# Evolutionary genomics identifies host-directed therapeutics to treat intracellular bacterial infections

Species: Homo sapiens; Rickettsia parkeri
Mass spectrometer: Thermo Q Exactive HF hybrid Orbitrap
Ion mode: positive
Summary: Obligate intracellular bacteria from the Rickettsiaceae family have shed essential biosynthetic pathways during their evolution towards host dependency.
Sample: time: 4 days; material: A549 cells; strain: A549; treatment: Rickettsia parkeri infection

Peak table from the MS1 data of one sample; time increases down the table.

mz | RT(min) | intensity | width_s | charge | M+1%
838.6926 | 8.89 | 9.5e5 | 8 | 1 | 59
722.6663 | 8.91 | 6.8e6 | 5 | 1 | 53
806.7600 | 8.91 | 8.2e5 | 6 | 1 | 55
727.6214 | 8.92 | 3.6e6 | 6 | 1 | 54
748.6820 | 8.94 | 2.2e6 | 6 | 1 | 55
859.6981 | 8.94 | 1.4e6 | 6 | - | -
864.7085 | 8.94 | 1.4e6 | 10 | 1 | 60
753.6372 | 8.94 | 1.0e6 | 6 | 1 | 50
858.6946 | 8.96 | 2.5e6 | 6 | - | -
1414.9758 | 8.96 | 2.3e6 | 9 | 1 | 85
662.6814 | 8.96 | 2.0e6 | 11 | 1 | 47
884.7472 | 8.96 | 1.9e6 | 8 | 1 | 57
1419.9300 | 8.97 | 8.3e5 | 10 | 1 | 82
694.7191 | 8.99 | 1.7e6 | 6 | 1 | 44
723.7707 | 9.00 | 6.1e6 | 5 | 1 | 55
737.7864 | 9.00 | 5.4e6 | 5 | 1 | 57
658.6479 | 9.00 | 2.1e6 | 5 | 1 | 47
1376.9609 | 9.02 | 7.7e5 | 7 | 1 | 81
678.6766 | 9.03 | 7.2e6 | 5 | 1 | 53
660.6661 | 9.04 | 1.9e6 | 6 | 1 | 52
779.7970 | 9.04 | 1.4e6 | 6 | 1 | 59
765.7806 | 9.04 | 1.1e6 | 6 | 1 | 56
700.6585 | 9.05 | 3.0e6 | 6 | 1 | 52
886.7612 | 9.05 | 1.2e6 | 10 | 1 | 54
860.7457 | 9.08 | 8.4e5 | 6 | 1 | 57
738.6612 | 9.10 | 2.0e6 | 10 | - | -
882.7339 | 9.11 | 2.7e6 | 6 | 1 | 72
769.6321 | 9.13 | 1.4e6 | 8 | 1 | 52
739.6648 | 9.16 | 1.0e6 | 9 | - | -
1369.9141 | 9.18 | 2.3e6 | 6 | 1 | 83
849.7741 | 9.18 | 1.3e6 | 11 | - | -
814.6922 | 9.18 | 1.1e6 | 18 | - | -
1338.9453 | 9.18 | 1.1e6 | 6 | 1 | 74
820.7364 | 9.18 | 9.9e5 | 12 | - | -
1347.9340 | 9.19 | 1.9e6 | 5 | 1 | 75
793.7076 | 9.19 | 1.3e6 | 12 | - | -
984.7996 | 9.19 | 1.1e6 | 5 | 1 | 71
805.7055 | 9.19 | 9.7e5 | 9 | - | -
1428.9903 | 9.19 | 9.3e5 | 8 | 1 | 88
1034.8157 | 9.19 | 8.0e5 | 4 | 1 | 72
834.7551 | 9.20 | 2.1e6 | 9 | 1 | 68
1417.9092 | 9.20 | 1.1e6 | 5 | 1 | 86
736.6817 | 9.20 | 9.3e5 | 5 | 1 | 58
1440.9903 | 9.20 | 5.4e6 | 7 | 1 | 86
966.7549 | 9.20 | 4.9e6 | 5 | 1 | 72
848.7703 | 9.20 | 2.5e6 | 10 | - | -
890.7237 | 9.20 | 1.7e6 | 9 | 1 | 72
1376.9585 | 9.20 | 1.1e6 | 7 | - | -
815.6966 | 9.20 | 9.1e5 | 10 | - | -
548.4762 | 9.20 | 8.2e5 | 8 | - | -
1476.0719 | 9.21 | 7.9e5 | 7 | - | -
1395.9291 | 9.23 | 8.9e6 | 8 | 1 | 91
1373.9489 | 9.23 | 8.0e6 | 7 | 1 | 93
575.5037 | 9.23 | 2.1e6 | 10 | - | -
547.4724 | 9.23 | 2.1e6 | 9 | - | -
732.5540 | 9.23 | 7.8e5 | 17 | 1 | 56
347.7367 | 9.23 | 7.7e5 | 7 | 2 | 41
860.7712 | 9.23 | 3.3e6 | 11 | 1 | 60
954.7890 | 9.23 | 1.7e6 | 7 | 1 | 62
890.7804 | 9.23 | 9.2e5 | 13 | 1 | 66
1475.0684 | 9.23 | 8.6e5 | 7 | - | -
866.7798 | 9.24 | 9.7e5 | 7 | 1 | 58
831.7196 | 9.25 | 1.4e6 | 10 | 1 | 60
576.5073 | 9.25 | 9.7e5 | 9 | - | -
902.7577 | 9.26 | 6.2e6 | 6 | 1 | 63
917.7429 | 9.26 | 1.5e6 | 9 | - | -
846.7540 | 9.26 | 1.3e6 | 13 | 1 | 52
875.7900 | 9.26 | 1.9e6 | 15 | 1 | 37
992.7667 | 9.26 | 7.6e5 | 6 | 1 | 73
916.7396 | 9.28 | 2.1e6 | 9 | - | -
892.7956 | 9.28 | 1.4e6 | 13 | 1 | 59
918.8095 | 9.28 | 9.3e5 | 14 | - | -
894.8063 | 9.28 | 7.8e5 | 9 | 1 | 54
1467.0063 | 9.29 | 3.0e6 | 8 | 1 | 85
874.7865 | 9.29 | 3.1e6 | 16 | - | -
650.6811 | 9.29 | 1.9e6 | 6 | 1 | 55
1421.9433 | 9.30 | 5.8e6 | 7 | 1 | 97
928.7732 | 9.30 | 5.1e6 | 6 | 1 | 61
1399.9643 | 9.30 | 5.0e6 | 7 | 1 | 84
301.7921 | 9.30 | 1.2e6 | 8 | - | -
795.6479 | 9.30 | 1.1e6 | 21 | - | -
1443.9220 | 9.30 | 8.5e5 | 4 | 1 | 85
969.8356 | 9.31 | 4.7e6 | 5 | 1 | 63
819.7252 | 9.31 | 1.7e6 | 16 | - | -
886.7873 | 9.32 | 1.8e6 | 14 | - | -
573.4881 | 9.32 | 8.8e5 | 8 | - | -
817.7111 | 9.34 | 7.9e6 | 21 | - | -
840.7078 | 9.34 | 5.7e6 | 5 | 1 | 62
942.7554 | 9.34 | 1.5e6 | 14 | 1 | 69
924.8013 | 9.34 | 1.0e6 | 5 | 1 | 51
995.8514 | 9.34 | 1.0e6 | 6 | 1 | 65
887.7906 | 9.35 | 1.2e6 | 14 | - | -
1447.9584 | 9.37 | 2.5e6 | 8 | - | -
896.7125 | 9.37 | 1.5e6 | 5 | - | -
937.8064 | 9.37 | 1.5e6 | 8 | - | -
1447.0218 | 9.37 | 9.7e5 | 8 | - | -
1128.3154 | 9.37 | 7.6e5 | 5 | 1 | 90
1425.9793 | 9.38 | 2.2e6 | 7 | 1 | 79
1379.9792 | 9.38 | 1.9e6 | 7 | 1 | 47
1449.9692 | 9.38 | 1.4e6 | 7 | 1 | 30
1446.0168 | 9.40 | 3.1e6 | 7 | - | -
1448.9641 | 9.40 | 2.4e6 | 7 | - | -
1378.9754 | 9.40 | 2.4e6 | 6 | - | -
936.8023 | 9.40 | 2.1e6 | 9 | - | -
900.8027 | 9.40 | 2.1e6 | 16 | - | -
907.7543 | 9.40 | 1.0e6 | 9 | - | -
1493.0220 | 9.40 | 9.3e5 | 13 | - | -
950.8172 | 9.41 | 2.7e6 | 9 | 1 | 67
871.6789 | 9.41 | 1.9e6 | 8 | 1 | 59
638.6559 | 9.41 | 1.2e6 | 34 | - | -
922.7847 | 9.41 | 1.2e6 | 8 | 1 | 52
778.6922 | 9.42 | 1.8e6 | 11 | 1 | 51
729.6372 | 9.42 | 7.6e5 | 9 | 1 | 55
1404.9907 | 9.42 | 9.9e6 | 7 | 1 | 79
724.6816 | 9.42 | 3.7e6 | 6 | 1 | 55
881.7316 | 9.42 | 8.3e5 | 8 | - | -
901.8054 | 9.43 | 1.3e6 | 17 | - | -
1387.9647 | 9.43 | 1.2e6 | 6 | 1 | 64
1409.9433 | 9.44 | 1.3e6 | 6 | 1 | 98
1494.0266 | 9.44 | 8.1e5 | 14 | - | -
750.6973 | 9.45 | 7.2e6 | 6 | 1 | 55
755.6523 | 9.45 | 1.4e6 | 6 | 1 | 49
962.8176 | 9.45 | 2.5e6 | 9 | 1 | 69
921.7740 | 9.45 | 2.1e6 | 6 | - | -
948.8023 | 9.46 | 1.3e6 | 8 | 1 | 67
933.7663 | 9.46 | 8.4e5 | 9 | - | -
897.6942 | 9.47 | 3.0e6 | 8 | 1 | 65
821.6633 | 9.47 | 1.5e6 | 13 | 1 | 51
934.7779 | 9.47 | 8.4e5 | 8 | 1 | 62
976.8332 | 9.48 | 3.3e6 | 9 | 1 | 75
1473.9750 | 9.48 | 8.2e5 | 8 | 1 | 83
301.7900 | 9.49 | 1.3e6 | 1 | - | -
1435.9605 | 9.51 | 8.3e5 | 6 | 1 | 90
923.7089 | 9.51 | 8.3e5 | 5 | - | -
1431.0061 | 9.51 | 6.8e6 | 6 | 1 | 86
895.7407 | 9.51 | 4.3e6 | 6 | - | -
901.6472 | 9.51 | 2.0e6 | 5 | - | -
847.6784 | 9.51 | 1.0e6 | 9 | 1 | 71
237.1121 | 9.53 | 9.9e5 | 5 | - | -
713.5511 | 9.53 | 9.8e5 | 5 | 1 | 47
936.7803 | 9.54 | 6.5e6 | 5 | 1 | 73
902.6498 | 9.54 | 1.5e6 | 5 | 1 | 42
886.7610 | 9.54 | 1.3e6 | 5 | 1 | 63
603.4409 | 9.54 | 1.2e6 | 5 | 1 | 48
509.3628 | 9.54 | 9.9e5 | 5 | - | -
907.7262 | 9.54 | 4.0e6 | 5 | - | -
220.1819 | 9.54 | 2.9e6 | 5 | 2 | 20
220.1749 | 9.54 | 2.7e6 | 5 | 2 | 20
1495.0375 | 9.54 | 2.1e6 | 16 | - | -
220.4326 | 9.54 | 1.9e6 | 5 | - | -
220.4257 | 9.54 | 1.8e6 | 5 | - | -
535.3786 | 9.54 | 1.5e6 | 5 | 1 | 32
467.3157 | 9.54 | 1.3e6 | 5 | 1 | 28
399.2527 | 9.54 | 1.1e6 | 5 | - | -
882.2045 | 9.54 | 1.1e6 | 5 | - | -
645.4876 | 9.54 | 9.6e5 | 5 | - | -
984.7634 | 9.54 | 9.3e5 | 5 | 1 | 81
455.3151 | 9.54 | 8.9e5 | 4 | - | -
1445.9378 | 9.54 | 8.1e5 | 4 | 1 | 73
577.4245 | 9.54 | 8.1e5 | 6 | 1 | 45
781.6129 | 9.54 | 7.9e5 | 6 | 1 | 76
1457.0209 | 9.55 | 2.6e6 | 6 | - | -
664.6969 | 9.55 | 1.9e6 | 5 | 1 | 50
441.3001 | 9.55 | 9.8e5 | 5 | - | -
671.5035 | 9.55 | 9.4e5 | 5 | 1 | 56
1366.9751 | 9.56 | 3.3e6 | 6 | 1 | 90
1375.9638 | 9.57 | 4.3e6 | 7 | 1 | 85
921.7416 | 9.57 | 7.6e6 | 6 | 1 | 73
1397.9445 | 9.57 | 3.2e6 | 7 | 1 | 82
1469.0214 | 9.58 | 6.3e6 | 16 | 1 | 89
1458.0249 | 9.58 | 2.1e6 | 6 | 1 | 49
926.8171 | 9.58 | 1.9e6 | 14 | 1 | 61
810.7537 | 9.58 | 9.1e5 | 5 | 1 | 53
920.8241 | 9.58 | 8.4e5 | 7 | 1 | 73
740.6765 | 9.59 | 5.7e6 | 5 | 1 | 46
1425.9680 | 9.59 | 5.4e6 | 8 | - | -
1503.0979 | 9.59 | 1.4e6 | 7 | 1 | 83
1002.8494 | 9.59 | 1.3e6 | 13 | 1 | 75
892.7931 | 9.59 | 9.2e5 | 8 | - | -
1403.9873 | 9.60 | 6.4e6 | 8 | - | -
804.7077 | 9.60 | 3.0e6 | 17 | 1 | 53
301.7965 | 9.60 | 2.2e6 | 1 | - | -
769.7018 | 9.60 | 1.7e6 | 7 | - | -
988.8325 | 9.60 | 1.6e6 | 5 | 1 | 75
898.7831 | 9.60 | 8.6e5 | 9 | - | -
575.5036 | 9.60 | 8.8e6 | 9 | - | -
836.7705 | 9.60 | 8.0e6 | 7 | 1 | 54
850.7854 | 9.60 | 6.0e6 | 8 | 1 | 60
912.8058 | 9.60 | 1.9e6 | 6 | 1 | 66
354.7441 | 9.60 | 1.6e6 | 7 | 2 | 52
1489.0847 | 9.60 | 1.4e6 | 6 | 1 | 84
354.9950 | 9.60 | 1.3e6 | 8 | - | -
354.7584 | 9.60 | 1.1e6 | 8 | 2 | 46
886.7863 | 9.60 | 1.0e6 | 4 | - | -
1419.2150 | 9.60 | 1.0e6 | 3 | 1 | 90
959.7816 | 9.60 | 8.2e5 | 8 | 1 | 67
1052.8642 | 9.60 | 7.9e5 | 5 | 1 | 71
548.5039 | 9.61 | 2.3e6 | 9 | - | -
823.7547 | 9.61 | 1.2e6 | 8 | 1 | 79
1038.8480 | 9.61 | 8.6e5 | 4 | 1 | 95
1064.8645 | 9.61 | 7.7e5 | 5 | 1 | 96
996.7933 | 9.62 | 3.7e6 | 6 | 1 | 39
355.0091 | 9.62 | 1.0e6 | 7 | - | -
576.5071 | 9.63 | 3.0e6 | 9 | 1 | 24
1426.9711 | 9.63 | 1.8e6 | 10 | - | -
1523.0529 | 9.63 | 1.3e6 | 6 | 1 | 76
760.5844 | 9.63 | 1.1e6 | 14 | - | -
771.6469 | 9.63 | 9.9e5 | 9 | - | -
822.7472 | 9.63 | 3.1e6 | 11 | - | -
603.5347 | 9.63 | 1.3e6 | 10 | 1 | 48
830.7231 | 9.64 | 3.6e6 | 16 | - | -
301.7934 | 9.64 | 3.2e6 | 4 | - | -
493.4253 | 9.64 | 1.2e6 | 6 | 1 | 34
879.8125 | 9.64 | 1.0e6 | 10 | - | -
833.7361 | 9.65 | 5.7e6 | 10 | - | -
808.7289 | 9.65 | 1.5e6 | 8 | - | -
1542.3689 | 9.66 | 9.7e5 | 7 | - | -
495.4408 | 9.66 | 8.6e5 | 9 | - | -
1449.9725 | 9.67 | 5.8e6 | 8 | - | -
834.7450 | 9.67 | 2.9e6 | 10 | 1 | 49
831.7263 | 9.67 | 2.2e6 | 13 | - | -
1567.3808 | 9.67 | 1.7e6 | 8 | 1 | 101
1496.0411 | 9.68 | 2.3e6 | 9 | - | -
848.7679 | 9.69 | 5.1e6 | 13 | 1 | 57
601.5191 | 9.69 | 1.9e6 | 9 | 1 | 47
865.7969 | 9.69 | 9.9e5 | 9 | - | -
361.2480 | 9.69 | 8.1e5 | 7 | 2 | 51
877.8049 | 9.69 | 8.4e6 | 10 | 1 | 40
1427.9944 | 9.69 | 8.0e6 | 8 | 1 | 92
521.4566 | 9.69 | 3.6e6 | 11 | 1 | 39
813.6376 | 9.69 | 8.9e5 | 10 | 1 | 71
1529.1165 | 9.69 | 8.5e5 | 7 | - | -
1515.0998 | 9.69 | 8.0e5 | 9 | - | -
821.7364 | 9.70 | 1.0e7 | 12 | - | -
1450.9790 | 9.70 | 5.7e6 | 8 | 1 | 47
547.4722 | 9.70 | 4.6e6 | 12 | 1 | 36
906.7546 | 9.70 | 4.2e6 | 9 | 1 | 61
1593.3992 | 9.70 | 1.7e6 | 7 | 1 | 90
519.4410 | 9.70 | 1.1e6 | 8 | 1 | 43
797.6629 | 9.72 | 3.5e6 | 11 | 1 | 63
301.7964 | 9.72 | 2.8e6 | 4 | - | -
526.4318 | 9.73 | 8.1e5 | 150 | - | -
932.7697 | 9.74 | 1.6e6 | 11 | - | -
1203.3359 | 9.74 | 8.9e5 | 4 | 1 | 89
944.7703 | 9.75 | 1.0e7 | 12 | 1 | 70
874.7851 | 9.75 | 5.4e6 | 12 | 1 | 63
824.6819 | 9.75 | 3.7e6 | 13 | 1 | 29
857.7418 | 9.75 | 2.1e6 | 14 | - | -
839.6533 | 9.75 | 1.5e6 | 11 | 1 | 60
1475.0533 | 9.75 | 1.4e6 | 7 | - | -
573.4880 | 9.75 | 1.4e6 | 16 | - | -
930.7886 | 9.75 | 8.3e5 | 5 | 1 | 45
1454.0106 | 9.75 | 2.7e6 | 7 | 1 | 90
1521.0543 | 9.76 | 7.6e5 | 10 | - | -
301.7926 | 9.77 | 2.6e6 | 10 | - | -
1475.9876 | 9.78 | 2.1e6 | 7 | 1 | 92
1456.0170 | 9.78 | 1.1e6 | 7 | - | -
928.8324 | 9.79 | 9.2e6 | 19 | - | -
823.6784 | 9.79 | 6.7e6 | 11 | - | -
1407.0056 | 9.79 | 4.2e6 | 7 | 1 | 86
1415.9946 | 9.79 | 2.1e6 | 7 | 1 | 102
901.8043 | 9.79 | 2.0e6 | 19 | - | -
1438.9803 | 9.79 | 1.5e6 | 9 | 1 | 61
933.7728 | 9.79 | 1.1e6 | 16 | - | -
1023.8822 | 9.79 | 1.1e6 | 6 | 1 | 58
880.7184 | 9.79 | 8.6e5 | 8 | - | -
1028.8632 | 9.79 | 7.9e5 | 9 | 1 | 70
1484.0418 | 9.79 | 7.7e5 | 6 | - | -
970.7860 | 9.80 | 8.0e6 | 7 | 1 | 71
856.7387 | 9.80 | 3.7e6 | 12 | - | -
1049.8976 | 9.80 | 9.3e5 | 8 | 1 | 95
1437.9738 | 9.81 | 1.8e6 | 7 | - | -
938.8183 | 9.82 | 2.2e6 | 7 | 1 | 64
929.8359 | 9.83 | 6.1e6 | 18 | - | -
850.6967 | 9.83 | 3.0e6 | 12 | - | -
952.8323 | 9.83 | 2.9e6 | 6 | 1 | 63
1437.0344 | 9.83 | 1.1e6 | 6 | - | -
780.7079 | 9.85 | 3.8e6 | 11 | 1 | 66
873.6973 | 9.85 | 1.5e6 | 6 | 1 | 73
424.3631 | 9.85 | 1.2e6 | 31 | - | -
1497.0530 | 9.85 | 5.6e6 | 7 | 1 | 77
849.6945 | 9.85 | 5.1e6 | 11 | - | -
965.8369 | 9.85 | 4.2e6 | 10 | - | -
865.6679 | 9.86 | 1.1e6 | 12 | - | -
916.6884 | 9.86 | 9.9e5 | 6 | 1 | 51
978.8483 | 9.88 | 8.7e6 | 8 | 1 | 69
964.8333 | 9.88 | 6.9e6 | 10 | - | -
1459.0375 | 9.88 | 6.5e6 | 7 | 1 | 86
899.7104 | 9.88 | 6.4e6 | 7 | 1 | 63
951.8194 | 9.88 | 1.8e6 | 9 | - | -
915.6838 | 9.88 | 1.3e6 | 7 | - | -
223.6841 | 9.88 | 8.7e5 | 8 | - | -
223.6911 | 9.88 | 8.0e5 | 9 | - | -
925.7257 | 9.89 | 7.2e6 | 6 | 1 | 69
875.7101 | 9.91 | 2.3e6 | 17 | 1 | 68
941.7007 | 9.91 | 1.4e6 | 7 | 1 | 73
851.6985 | 9.91 | 1.0e6 | 11 | - | -
811.6786 | 9.91 | 7.8e5 | 7 | - | -
807.7269 | 9.91 | 8.0e6 | 11 | - | -
976.8331 | 9.91 | 2.5e6 | 10 | - | -
951.7429 | 9.91 | 9.6e5 | 15 | - | -
1523.0688 | 9.92 | 1.1e6 | 5 | 1 | 72
1378.9794 | 9.92 | 7.9e5 | 3 | - | -
1004.8642 | 9.93 | 9.0e6 | 10 | 1 | 73
996.8012 | 9.93 | 5.8e6 | 9 | 1 | 72
230.1878 | 9.93 | 1.2e6 | 9 | 2 | 32
230.4460 | 9.93 | 8.5e5 | 7 | - | -
1395.0067 | 9.94 | 6.8e6 | 6 | 1 | 83
1022.8172 | 9.94 | 4.6e6 | 5 | 1 | 65
1425.9734 | 9.94 | 2.5e6 | 8 | 1 | 96
977.8365 | 9.94 | 2.0e6 | 9 | - | -
958.7854 | 9.94 | 1.6e6 | 8 | 1 | 55
230.1952 | 9.94 | 1.1e6 | 9 | - | -
230.4387 | 9.94 | 7.8e5 | 8 | - | -
990.8487 | 9.95 | 9.0e6 | 8 | 1 | 72
1404.9987 | 9.95 | 3.5e6 | 7 | 1 | 59
301.7955 | 9.95 | 2.9e6 | 5 | - | -
1485.0514 | 9.95 | 1.4e6 | 8 | 1 | 113
961.7974 | 9.95 | 3.1e6 | 6 | 1 | 68
1377.9817 | 9.95 | 1.1e6 | 5 | - | -
778.7278 | 9.96 | 1.0e6 | 6 | 1 | 56
914.8178 | 9.97 | 9.7e6 | 18 | 1 | 65
1403.9947 | 9.97 | 4.0e6 | 7 | - | -
726.6972 | 9.97 | 1.1e6 | 4 | - | -
882.7548 | 9.98 | 3.5e6 | 16 | 1 | 60
1030.8792 | 9.98 | 2.7e6 | 7 | 1 | 64
362.0168 | 9.98 | 8.7e5 | 9 | - | -
1447.8278 | 9.98 | 8.0e5 | 5 | - | -
837.6943 | 9.98 | 7.9e5 | 10 | - | -
1016.8642 | 9.98 | 3.1e6 | 7 | 1 | 69
826.7282 | 9.98 | 2.1e6 | 5 | 1 | 58
361.7517 | 9.98 | 1.3e6 | 8 | 2 | 45
1531.1311 | 9.98 | 1.2e6 | 7 | - | -
603.5348 | 9.99 | 3.9e6 | 12 | - | -
987.8119 | 9.99 | 9.3e5 | 6 | 1 | 89
1002.8471 | 9.99 | 8.2e5 | 9 | 1 | 88
940.8329 | 10.00 | 1.0e7 | 8 | 1 | 59
954.8479 | 10.00 | 7.9e6 | 10 | 1 | 65
911.7822 | 10.00 | 4.1e6 | 6 | 1 | 60
900.7996 | 10.00 | 3.4e6 | 19 | - | -
753.7158 | 10.00 | 1.3e6 | 5 | 1 | 40
1517.1174 | 10.00 | 1.2e6 | 7 | 1 | 87
1446.8242 | 10.00 | 1.1e6 | 5 | - | -
362.0024 | 10.00 | 1.1e6 | 8 | 2 | 22
361.7660 | 10.00 | 1.0e6 | 9 | 2 | 45
1451.9870 | 10.01 | 8.4e6 | 8 | 1 | 97
926.8162 | 10.01 | 3.1e6 | 8 | 1 | 69
1532.1348 | 10.01 | 1.2e6 | 8 | - | -
938.8075 | 10.01 | 1.2e6 | 7 | - | -
1447.2496 | 10.01 | 7.8e5 | 6 | 1 | 92
879.7647 | 10.01 | 1.6e6 | 13 | 1 | 42
604.5382 | 10.01 | 1.5e6 | 8 | 1 | 33
953.8358 | 10.01 | 1.2e6 | 7 | - | -
967.8512 | 10.02 | 3.8e6 | 9 | - | -
752.7125 | 10.02 | 3.0e6 | 5 | - | -
852.7437 | 10.03 | 5.0e6 | 6 | 1 | 59
980.8630 | 10.03 | 4.6e6 | 12 | 1 | 66
714.6184 | 10.04 | 5.8e6 | 4 | 1 | 60
1456.0251 | 10.04 | 3.6e6 | 6 | - | -
369.3515 | 10.04 | 3.0e6 | 5 | - | -
612.5563 | 10.04 | 1.4e6 | 6 | - | -
610.5405 | 10.04 | 1.2e6 | 34 | - | -
852.7988 | 10.04 | 2.8e6 | 5 | 1 | 64
1478.0022 | 10.04 | 2.5e6 | 8 | - | -
809.7412 | 10.04 | 2.2e6 | 7 | 1 | 30
966.8481 | 10.05 | 5.2e6 | 10 | - | -
838.7861 | 10.05 | 3.5e6 | 5 | 1 | 57
1477.0683 | 10.05 | 2.0e6 | 7 | - | -
908.7697 | 10.06 | 7.4e6 | 10 | - | -
1457.0284 | 10.06 | 3.6e6 | 6 | 1 | 49
851.7852 | 10.06 | 2.7e6 | 8 | - | -
878.7608 | 10.06 | 2.5e6 | 12 | - | -
952.7750 | 10.06 | 2.2e6 | 4 | 1 | 61
1479.0095 | 10.07 | 2.3e6 | 8 | 1 | 56
1576.3655 | 10.07 | 8.4e5 | 4 | - | -
1277.3546 | 10.07 | 7.6e5 | 4 | 1 | 101
1476.0629 | 10.07 | 6.7e6 | 7 | - | -
370.3545 | 10.07 | 1.1e6 | 3 | - | -
909.7729 | 10.08 | 5.5e6 | 9 | - | -
800.6824 | 10.08 | 2.9e6 | 7 | 1 | 36
495.4403 | 10.08 | 1.5e6 | 6 | 1 | 45
969.8612 | 10.08 | 7.9e5 | 8 | - | -
1571.4120 | 10.09 | 1.9e6 | 4 | 1 | 104
1577.3713 | 10.10 | 8.6e5 | 4 | 1 | 75
934.7851 | 10.10 | 6.9e6 | 9 | 1 | 66
850.7758 | 10.10 | 6.4e6 | 13 | - | -
799.6779 | 10.10 | 5.1e6 | 7 | - | -
1597.4291 | 10.10 | 1.8e6 | 6 | 1 | 72
815.6541 | 10.10 | 1.3e6 | 7 | - | -
837.7697 | 10.10 | 1.1e6 | 8 | - | -
521.4563 | 10.11 | 6.2e6 | 8 | 1 | 34
824.7539 | 10.11 | 3.9e6 | 8 | 1 | 18
523.4726 | 10.11 | 3.0e6 | 9 | 1 | 38
821.1749 | 10.11 | 1.1e6 | 2 | 1 | 64
881.8261 | 10.11 | 1.1e6 | 6 | - | -
1482.0401 | 10.12 | 8.1e5 | 6 | 1 | 84
1435.0369 | 10.13 | 3.0e6 | 9 | 1 | 92
841.6699 | 10.13 | 2.8e6 | 9 | 1 | 48
863.7875 | 10.13 | 2.6e6 | 10 | - | -
821.6690 | 10.13 | 1.4e6 | 4 | - | -
